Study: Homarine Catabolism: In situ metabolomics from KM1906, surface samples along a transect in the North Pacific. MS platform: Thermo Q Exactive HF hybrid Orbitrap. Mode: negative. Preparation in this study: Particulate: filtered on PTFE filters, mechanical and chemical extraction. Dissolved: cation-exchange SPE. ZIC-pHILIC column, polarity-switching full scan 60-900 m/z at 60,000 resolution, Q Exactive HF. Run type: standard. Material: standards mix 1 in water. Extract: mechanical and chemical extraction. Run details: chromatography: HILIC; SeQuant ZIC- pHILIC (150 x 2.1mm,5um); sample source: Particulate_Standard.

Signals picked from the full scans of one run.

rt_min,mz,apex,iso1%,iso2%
11.89,182.058,2.6e5,-,-
11.89,423.030,1.9e5,-,-
11.89,268.051,8.4e4,-,-
11.89,111.936,6.6e4,-,-
11.90,236.062,9.0e4,-,-
11.90,136.947,7.5e4,-,-
11.90,414.876,7.3e4,-,-
11.92,154.011,2.0e5,-,-
11.92,103.039,8.3e4,-,-
11.93,84.008,1.2e5,-,-
11.95,86.516,8.4e4,-,-
11.95,393.053,5.9e4,-,-
11.97,74.023,2.8e5,-,-
11.97,349.089,1.1e5,-,-
11.97,211.912,1.0e5,-,-
11.97,134.046,9.0e4,-,-
11.97,212.235,6.8e4,-,-
11.98,196.022,3.3e5,-,-
11.98,425.983,3.2e5,24,-
11.98,150.066,7.5e4,-,-
11.98,257.997,6.1e4,-,-
12.00,103.998,4.4e4,-,-
12.01,100.039,6.5e4,-,-
12.01,112.984,6.4e4,-,-
12.03,218.004,1.6e5,-,-
12.03,191.019,9.6e4,-,-
12.03,173.008,6.6e4,-,-
12.03,188.056,5.3e4,-,-
12.04,94.989,1.0e5,-,-
12.04,210.931,7.8e4,-,-
12.04,148.032,6.6e4,-,-
12.04,125.899,6.5e4,-,-
12.04,159.029,6.3e4,-,-
12.06,129.018,1.2e5,-,-
12.06,227.201,7.6e4,-,-
12.06,135.035,6.0e4,-,-
12.06,88.987,5.8e4,-,-
12.07,78.966,2.2e5,-,-
12.07,109.941,1.4e5,-,-
12.07,112.998,5.9e4,-,-
12.07,95.984,5.2e4,-,-
12.09,260.998,1.2e5,-,-
12.09,107.043,1.2e5,-,-
12.09,473.282,8.3e4,-,-
12.09,196.903,5.8e4,-,-
12.10,335.902,5.8e4,-,-
12.12,294.888,8.9e4,-,-
12.12,107.024,7.7e4,-,-
12.12,224.930,6.5e4,-,-
12.12,66.008,6.2e4,-,-
12.12,138.066,4.9e4,-,-
12.13,101.060,2.5e5,-,-
12.13,414.876,8.1e4,-,-
12.13,227.057,6.6e4,-,-
12.15,145.051,2.8e5,-,-
12.15,121.051,2.0e5,-,-
12.15,130.040,1.8e5,-,-
12.15,134.035,1.8e5,-,-
12.15,148.051,1.6e5,-,-
12.15,131.035,1.6e5,-,-
12.15,118.040,1.6e5,-,-
12.15,157.051,1.4e5,-,-
12.15,186.078,1.4e5,-,-
12.15,82.040,1.3e5,-,-
12.15,159.067,1.3e5,-,-
12.15,123.055,1.1e5,-,-
12.15,65.013,1.0e5,-,-
12.15,150.066,1.0e5,-,-
12.15,189.077,9.9e4,-,-
12.15,65.997,9.8e4,-,-
12.15,110.035,7.8e4,-,-
12.15,122.035,7.7e4,-,-
12.15,137.035,7.3e4,-,-
12.15,173.082,6.8e4,-,-
12.16,212.017,1.3e5,-,-
12.16,227.053,9.7e4,-,-
12.16,99.044,6.2e4,-,-
12.18,311.902,2.0e5,-,-
12.18,370.869,1.7e5,-,-
12.18,176.929,8.1e4,-,-
12.18,61.036,6.5e4,-,-
12.18,161.008,5.6e4,-,-
12.20,177.040,1.6e5,-,-
12.20,118.022,1.4e5,-,-
12.20,397.130,7.6e4,-,-
12.21,312.899,1.2e5,-,-
12.21,114.935,1.0e5,-,-
12.21,293.087,8.5e4,-,-
12.21,199.007,7.7e4,-,-
12.26,99.008,1.0e5,-,-
12.26,135.035,5.3e4,-,-
12.26,314.931,5.1e4,-,-
12.28,212.235,7.5e4,-,-
12.28,143.070,7.0e4,-,-
12.29,235.121,1.1e5,-,-
12.29,305.080,9.5e4,-,-
12.31,318.979,1.2e5,-,-
12.31,209.023,9.0e4,-,-
12.31,283.630,5.7e4,-,-
12.32,61.001,3.0e5,-,-
12.32,61.017,8.2e4,-,-
12.32,136.947,6.8e4,-,-
12.34,474.934,6.8e4,-,-
12.36,206.988,1.3e5,-,-
12.36,159.029,4.7e4,-,-
12.37,166.995,2.1e5,-,-
12.37,114.935,1.1e5,-,-
12.37,272.961,8.6e4,-,-
12.37,276.932,5.0e4,-,-
12.37,344.976,4.9e4,-,-
12.39,396.957,2.0e5,-,-
12.39,212.017,1.2e5,-,-
12.39,156.951,7.1e4,-,-
12.39,140.977,6.0e4,-,-
12.39,173.961,6.0e4,-,-
12.39,151.039,5.8e4,-,-
12.40,211.911,8.7e4,-,-
12.43,168.990,1.2e5,-,-
12.43,227.057,1.1e5,-,-
12.43,61.036,5.4e4,-,-
12.43,196.902,5.1e4,-,-
12.45,102.055,8.3e4,-,-
12.45,186.933,5.6e4,-,-
12.47,184.937,1.4e5,-,-
12.47,122.035,1.1e5,-,-
12.47,242.176,6.2e4,-,-
12.47,143.070,5.8e4,-,-
12.47,63.961,5.2e4,-,-
12.47,135.035,5.1e4,-,-
12.47,93.008,4.4e4,-,-
12.48,100.984,3.6e5,-,-
12.48,174.961,1.7e5,-,-
12.48,114.935,8.7e4,-,-
12.48,158.016,7.2e4,-,-
12.48,88.987,6.3e4,-,-
12.48,380.862,5.8e4,-,-
12.50,187.061,8.8e4,-,-
12.51,132.056,3.7e5,-,-
12.51,91.029,2.9e5,-,-
12.51,82.029,2.7e5,-,-
12.51,68.013,2.5e5,-,-
12.51,65.013,2.2e5,-,-
12.51,136.051,2.1e5,-,-
12.51,82.040,2.0e5,-,-
12.51,163.062,1.9e5,-,-
12.51,150.066,1.7e5,-,-
12.51,81.045,1.5e5,-,-
12.51,120.056,1.4e5,-,-
12.51,65.997,1.4e5,-,-
12.51,110.035,1.3e5,-,-
12.51,123.055,1.3e5,-,-
12.51,95.024,1.3e5,-,-
12.51,111.055,1.2e5,-,-
12.51,128.034,9.0e4,-,-
12.51,125.035,8.1e4,-,-
12.51,173.045,7.1e4,-,-
12.51,124.051,6.4e4,-,-
12.53,233.924,3.6e5,-,-
12.53,122.966,2.6e5,-,-
12.53,137.035,7.4e4,-,-
12.53,215.009,7.0e4,-,-
12.53,123.983,5.3e4,-,-
12.54,256.914,8.5e4,-,-
12.54,215.082,6.4e4,-,-
12.54,72.008,5.9e4,-,-
12.54,289.030,5.7e4,-,-
12.56,134.972,2.3e5,-,-
12.56,234.932,2.1e5,-,-
12.56,227.048,1.0e5,-,-
12.56,162.066,8.7e4,-,-
12.56,147.067,7.2e4,-,-
12.56,414.876,7.0e4,-,-
12.56,420.854,6.0e4,-,-
12.56,99.019,5.8e4,-,-
12.56,107.049,5.6e4,-,-
12.57,156.943,3.4e5,-,-
12.57,212.132,1.3e5,-,-
12.57,118.040,1.2e5,-,-
12.57,157.051,1.1e5,-,-
12.57,136.936,9.0e4,-,-
12.57,210.931,5.3e4,-,-
12.59,61.000,3.3e5,-,-
12.59,473.282,8.8e4,-,-
12.59,334.896,6.8e4,-,-
12.59,227.201,6.6e4,-,-
12.61,114.935,9.8e4,-,-
12.61,186.933,5.3e4,-,-
12.62,163.024,1.0e5,-,-
12.64,234.921,2.2e5,-,-
12.64,358.880,1.4e5,-,-
12.64,228.069,9.1e4,-,-
12.64,396.865,7.5e4,-,-
12.65,145.051,3.4e5,-,-
12.65,92.024,2.6e5,-,-
12.65,148.051,2.5e5,-,-
12.65,107.024,1.6e5,-,-
12.65,66.008,1.6e5,-,-
12.65,133.051,1.6e5,-,-
12.65,189.077,1.1e5,-,-
12.65,216.921,1.1e5,-,-
